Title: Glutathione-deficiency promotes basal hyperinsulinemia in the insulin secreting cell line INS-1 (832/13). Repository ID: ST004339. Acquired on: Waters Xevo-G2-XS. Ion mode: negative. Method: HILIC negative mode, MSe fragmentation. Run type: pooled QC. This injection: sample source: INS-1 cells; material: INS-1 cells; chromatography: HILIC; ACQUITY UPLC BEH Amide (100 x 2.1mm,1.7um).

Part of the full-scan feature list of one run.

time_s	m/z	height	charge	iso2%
303	124.001	9.7e3	-	-
303	726.985	7.5e3	-	-
303	362.980	6.2e3	-	-
303	280.979	5.4e3	-	-
303	1072.976	4.8e3	-	-
303	1012.003	4.8e3	-	-
303	1175.993	4.6e3	-	-
303	594.974	3.6e3	-	-
304	919.001	4.0e4	-	-
304	534.016	3.0e4	-	-
304	59.014	2.9e4	-	-
304	619.472	2.7e4	-	-
304	1083.008	2.5e4	-	-
304	452.012	2.5e4	-	-
304	616.018	2.4e4	-	-
304	1165.013	2.1e4	-	-
304	771.015	1.3e4	-	-
304	619.140	1.3e4	-	-
304	1086.987	1.2e4	1	-
304	1168.990	1.2e4	1	-
304	944.013	1.1e4	-	-
304	608.988	1.1e4	-	-
304	731.013	8.8e3	-	-
304	526.984	7.9e3	-	-
304	649.012	7.8e3	-	-
304	1142.005	7.6e3	-	-
304	1060.004	7.0e3	-	-
304	1160.993	6.9e3	-	-
304	978.008	6.9e3	-	-
304	922.986	6.6e3	-	-
304	1037.991	6.4e3	-	-
304	895.995	6.2e3	-	-
304	1119.990	5.2e3	-	-
304	1154.991	5.1e3	-	-
304	1183.514	4.1e3	2	-
304	411.991	3.8e3	-	-
305	539.021	5.7e4	1	-
305	1101.004	3.1e4	-	-
305	1019.002	2.4e4	-	-
305	772.996	1.3e4	1	-
305	862.021	1.2e4	-	-
305	1190.982	6.2e3	-	-
305	840.978	5.0e3	-	-
305	977.018	4.4e3	-	-
305	1096.003	3.8e3	-	-
306	472.033	2.0e4	1	-
306	661.006	3.1e3	-	-
306	1195.493	3.1e3	-	-
307	770.013	4.2e4	-	-
307	457.017	3.7e4	1	-
307	675.020	8.7e3	-	-
307	1002.006	8.5e3	-	-
307	1085.016	4.6e3	-	-
307	1178.029	4.6e3	-	-
307	778.971	4.2e3	-	-
307	1186.018	3.3e3	-	-
307	1164.014	3.3e3	-	-
308	783.309	4.9e4	-	-
308	701.502	2.4e4	-	-
308	865.331	2.1e4	-	-
308	622.021	1.1e4	-	-
308	1152.025	1.0e4	1	-
308	658.994	9.8e3	-	-
308	1166.032	9.2e3	1	-
308	1190.018	8.4e3	-	-
308	1020.006	6.7e3	1	-
308	921.029	5.9e3	-	-
308	1067.514	4.4e3	-	-
308	1149.511	4.3e3	-	-
308	1190.518	4.0e3	-	-
308	1193.545	3.9e3	-	-
308	610.986	3.8e3	-	-
309	225.025	2.0e4	-	-
309	593.021	1.0e4	-	-
309	1102.005	9.6e3	-	-
309	839.027	5.3e3	-	-
309	1184.995	4.7e3	-	-
310	947.345	1.3e4	-	-
310	511.017	1.0e4	-	-
310	444.983	6.4e3	-	-
310	1029.365	6.3e3	-	-
310	429.014	4.5e3	-	-
311	147.066	9.9e3	-	-
311	1026.025	9.9e3	-	-
311	757.030	6.9e3	-	-
312	949.038	6.2e4	1	-
312	552.460	6.0e4	-	-
312	552.699	5.7e4	-	-
312	634.504	5.1e4	-	-
312	470.436	4.3e4	-	-
312	797.691	3.6e4	-	-
312	634.815	2.6e4	-	-
312	1098.025	2.5e4	-	-
312	675.028	9.1e3	-	-
312	692.992	4.0e3	-	-
312	939.002	3.7e3	-	-
313	879.588	6.4e4	-	-
313	1125.395	6.1e4	-	-
313	961.618	3.6e4	-	-
313	225.021	2.0e4	-	-
313	1043.642	1.3e4	-	-
313	390.034	1.3e4	-	-
313	879.728	9.8e3	-	-
313	1190.995	5.5e3	-	-
313	347.011	5.2e3	-	-
313	473.031	3.3e3	-	-
313	1166.532	3.3e3	-	-
314	1069.017	4.6e4	1	-
314	1122.986	1.5e4	-	-
315	936.995	2.0e4	1	-
315	854.992	1.7e4	-	-
315	772.988	1.4e4	-	-
315	690.990	1.3e4	-	-
315	1040.977	1.1e4	-	-
316	1172.978	7.2e4	1	-
316	591.021	5.7e4	1	-
316	873.982	1.6e4	-	-
316	996.988	1.3e4	-	-
316	1078.990	1.3e4	-	-
316	808.991	1.2e4	-	-
316	955.986	1.2e4	-	-
316	1037.994	1.2e4	-	-
316	1153.990	8.2e3	-	-
316	1188.982	7.9e3	-	-
316	758.976	4.6e3	-	-
316	676.972	4.1e3	-	-
316	794.971	3.5e3	-	-
317	345.015	7.4e4	1	-
317	410.985	7.3e4	1	-
317	492.990	6.8e4	1	-
317	1008.972	5.9e4	1	16
317	560.976	5.6e4	1	-
317	1076.960	4.6e4	-	-
317	792.973	4.2e4	-	-
317	1158.964	4.1e4	1	-
317	926.966	3.7e4	-	-
317	710.971	3.6e4	1	-
317	994.954	3.5e4	1	-
317	263.013	2.4e4	-	-
317	328.983	2.3e4	-	-
317	628.965	2.3e4	-	-
317	495.006	2.0e4	-	-
317	323.015	2.0e4	-	-
317	825.973	1.8e4	-	-
317	832.982	1.6e4	-	-
317	1144.948	1.5e4	-	-
317	844.965	1.5e4	1	-
317	743.970	1.5e4	-	-
317	1062.944	1.4e4	-	-
317	907.977	1.3e4	-	-
317	919.961	1.1e4	-	-
317	709.973	1.1e4	-	-
317	546.964	1.0e4	-	-
317	928.977	1.0e4	-	-
317	818.967	9.0e3	-	-
317	744.471	5.6e3	-	-
317	1196.940	5.3e3	-	-
317	277.994	4.8e3	-	-
317	673.998	4.5e3	-	-
318	912.954	2.0e4	1	-
318	413.000	1.7e4	-	-
318	478.974	1.6e4	-	-
318	396.971	1.5e4	-	-
318	778.976	1.5e4	-	-
318	330.997	1.2e4	-	-
318	980.937	1.1e4	-	-
318	696.976	1.1e4	-	-
318	777.963	8.9e3	-	-
318	762.962	8.6e3	-	-
318	736.961	8.5e3	-	-
318	846.978	8.4e3	1	-
318	614.979	7.4e3	-	-
318	770.960	6.4e3	-	-
318	680.961	5.0e3	-	-
318	755.958	4.7e3	-	-
318	789.948	4.4e3	-	-
318	682.973	4.2e3	-	-
318	729.961	4.1e3	-	-
319	319.094	4.7e4	1	-
319	436.024	4.2e4	-	-
319	246.981	1.9e4	-	-
319	211.074	9.9e3	-	-
319	401.096	7.9e3	-	-
319	532.979	5.5e3	-	-
319	314.969	5.0e3	-	-
319	748.945	4.6e3	-	-
319	270.093	4.6e3	-	-
319	450.976	4.2e3	-	-
319	802.949	2.5e3	-	-
319	666.944	2.4e3	-	-
320	360.130	7.3e3	-	-
320	221.031	6.7e3	-	-
320	368.978	4.9e3	-	-
320	181.008	4.7e3	-	-
320	99.005	4.0e3	-	-
320	600.966	2.9e3	-	-
320	464.956	2.7e3	-	-
320	382.954	2.1e3	-	-
321	233.084	1.2e4	-	-
321	176.982	2.6e3	-	-
321	434.946	2.6e3	-	-
322	134.046	7.1e4	-	-
322	342.119	2.2e4	-	-
322	424.122	1.7e4	-	-
322	416.051	1.0e4	-	-
322	222.076	6.5e3	-	-
322	298.129	6.4e3	-	-
322	498.058	6.3e3	-	-
322	580.054	4.0e3	-	-
322	484.036	3.4e3	-	-
323	170.043	3.6e4	-	-
323	88.039	2.0e4	-	-
323	157.061	5.6e3	-	-
323	362.053	2.7e3	-	-
323	440.014	2.4e3	-	-
323	420.119	2.2e3	-	-
324	294.065	3.4e4	-	-
324	383.149	2.1e4	1	-
324	347.075	1.2e4	-	-
324	201.025	8.7e3	-	-
324	376.069	7.1e3	-	-
324	217.001	6.6e3	-	-
324	465.154	6.2e3	-	-
324	283.263	4.2e3	-	-
324	204.971	4.0e3	-	-
324	286.973	3.2e3	-	-
324	259.073	2.5e3	-	-
324	296.063	2.3e3	-	-
325	172.957	4.4e4	-	-
325	154.946	2.6e4	-	-
325	150.041	2.1e4	1	17
325	322.067	1.9e4	-	-
325	196.993	1.5e4	-	-
325	180.066	8.4e3	-	-
325	165.039	8.3e3	-	-
325	458.072	4.7e3	-	-
325	119.016	4.3e3	-	-
325	173.956	4.0e3	-	-
325	218.067	3.4e3	-	-
325	174.955	3.1e3	-	-
325	188.090	3.0e3	-	-
325	208.054	2.9e3	-	-
325	444.052	2.5e3	-	-
325	540.071	2.5e3	-	-
325	497.177	2.4e3	-	-
325	273.107	2.3e3	-	-
325	363.104	2.2e3	-	-
326	390.142	1.0e4	-	-
326	116.070	9.0e3	-	-
326	217.004	6.6e3	-	-
326	135.029	6.2e3	-	-
326	287.125	6.0e3	-	-
326	278.124	5.1e3	-	-
326	406.181	4.9e3	-	-
326	123.029	4.3e3	-	-
326	288.063	2.9e3	-	-
326	316.052	2.6e3	-	-
327	400.113	3.1e3	-	-
328	519.294	5.0e3	-	-
328	179.056	3.5e3	-	-
328	178.843	2.9e3	-	-
329	241.013	7.3e4	-	-
329	146.964	3.4e3	-	-
330	203.028	4.2e4	-	-
330	378.130	2.4e4	1	6
330	186.038	2.0e4	-	-
330	74.024	1.8e4	-	-
330	454.186	1.6e4	1	-
330	341.094	1.6e4	-	-
330	423.094	1.0e4	-	-
330	364.059	9.2e3	-	-
330	140.031	8.7e3	-	-
330	263.103	7.8e3	-	-
330	446.064	5.5e3	-	-
330	514.671	5.0e3	-	-
330	419.162	4.9e3	-	-
330	304.040	4.1e3	-	-
330	176.007	4.0e3	-	-
330	366.164	4.0e3	-	-
330	433.175	3.8e3	-	-
330	339.167	3.8e3	-	-
330	525.220	3.1e3	1	-
330	295.131	2.9e3	-	-
330	350.044	2.8e3	-	-
330	432.045	2.5e3	-	-
330	122.063	2.1e3	-	-
331	187.096	3.2e4	-	-
331	222.034	5.5e3	-	-
331	145.061	5.0e3	-	-
331	188.094	4.3e3	-	-
331	462.090	4.0e3	-	-
331	379.139	3.3e3	-	-
332	130.087	5.2e4	-	-
332	398.933	3.0e3	-	-
333	253.087	1.0e4	-	-
333	195.048	7.8e3	-	-
333	78.958	5.9e3	-	-
333	501.661	4.4e3	-	-
333	491.232	4.2e3	-	-
334	430.157	3.7e4	1	6
334	347.074	1.9e4	-	-
334	595.112	1.8e4	-	-
334	218.009	1.7e4	-	-
334	374.093	1.6e4	1	-
334	371.036	1.5e4	-	-
334	198.024	6.9e3	-	-
334	79.956	6.8e3	-	-
334	546.142	6.7e3	-	-
334	549.198	6.6e3	1	-
334	217.109	6.5e3	-	-
334	284.042	5.8e3	-	-
334	349.072	4.9e3	-	-
334	156.011	4.8e3	-	-
334	344.026	2.8e3	-	-
334	337.071	2.5e3	-	-
334	270.221	2.2e3	-	-
335	345.078	6.0e4	-	-
335	281.106	5.7e4	1	5
335	251.097	3.0e4	-	-
335	562.164	1.1e4	-	-
335	252.098	5.0e3	-	-
335	313.079	3.0e3	-	-
336	360.137	2.3e4	1	-
336	359.139	5.3e3	-	-
336	487.650	2.7e3	-	-
338	177.040	2.8e4	1	-
338	195.303	1.8e4	-	-
338	336.091	1.5e4	-	-
338	129.018	4.1e3	-	-
338	292.017	4.0e3	-	-
338	310.111	3.2e3	-	-
338	159.029	2.4e3	-	-
339	172.957	3.7e4	-	-
339	162.030	3.3e4	1	-
339	165.040	2.3e4	-	-
339	156.026	1.7e4	-	-
339	215.065	1.5e4	-	-
339	232.925	1.4e4	-	-
339	171.037	1.3e4	-	-
339	239.087	9.5e3	-	-
339	292.890	3.2e3	-	-
339	178.841	3.2e3	-	-
339	366.170	3.1e3	-	-
339	429.169	3.1e3	-	-
339	437.203	3.0e3	-	-
339	410.203	2.7e3	-	-
339	552.217	2.5e3	-	-
339	508.242	2.4e3	-	-
339	326.123	2.4e3	-	-
340	154.946	2.0e4	-	-
340	301.076	1.3e4	-	-
340	442.138	3.6e3	-	-
340	540.195	3.5e3	-	-
340	164.070	3.3e3	-	-
340	346.972	3.2e3	-	-
340	278.090	3.1e3	-	-
340	462.095	2.7e3	-	-
340	434.144	2.6e3	-	-
340	297.076	2.2e3	-	-
341	419.182	2.0e4	-	-
341	418.188	5.2e3	-	-
341	346.160	3.2e3	-	-
341	208.985	2.5e3	-	-
342	214.071	2.3e4	-	-
342	398.122	8.6e3	-	-
342	425.123	5.4e3	-	-
342	496.159	4.6e3	-	-
342	567.199	3.7e3	-	-
342	311.167	2.6e3	-	-
342	493.162	2.3e3	-	-
342	267.063	2.2e3	-	-
343	343.081	4.7e4	-	-
343	447.207	1.3e4	-	-
343	551.125	3.2e3	-	-
343	517.212	2.3e3	-	-
344	371.036	4.4e4	1	-
344	546.140	2.2e4	-	-
344	427.101	1.9e4	1	-
344	354.047	1.7e4	-	-
344	433.055	1.0e4	-	-
344	587.174	5.6e3	-	-
344	160.062	2.6e3	-	-
345	368.064	7.4e4	-	-
345	341.108	7.2e4	1	-
345	308.041	4.4e4	-	-
345	79.956	1.7e4	-	-
345	460.164	1.6e4	-	-
345	401.128	1.2e4	-	-
345	187.999	1.1e4	-	-
345	466.122	8.6e3	-	-
345	80.964	7.1e3	-	-
345	344.019	6.7e3	-	-
345	306.081	5.9e3	-	-
345	392.165	5.1e3	-	-
345	601.187	4.9e3	-	-
345	390.041	3.6e3	-	-
345	106.979	2.3e3	-	-
346	404.103	4.1e4	1	-
346	535.181	3.7e4	1	-
346	377.083	3.1e4	-	-
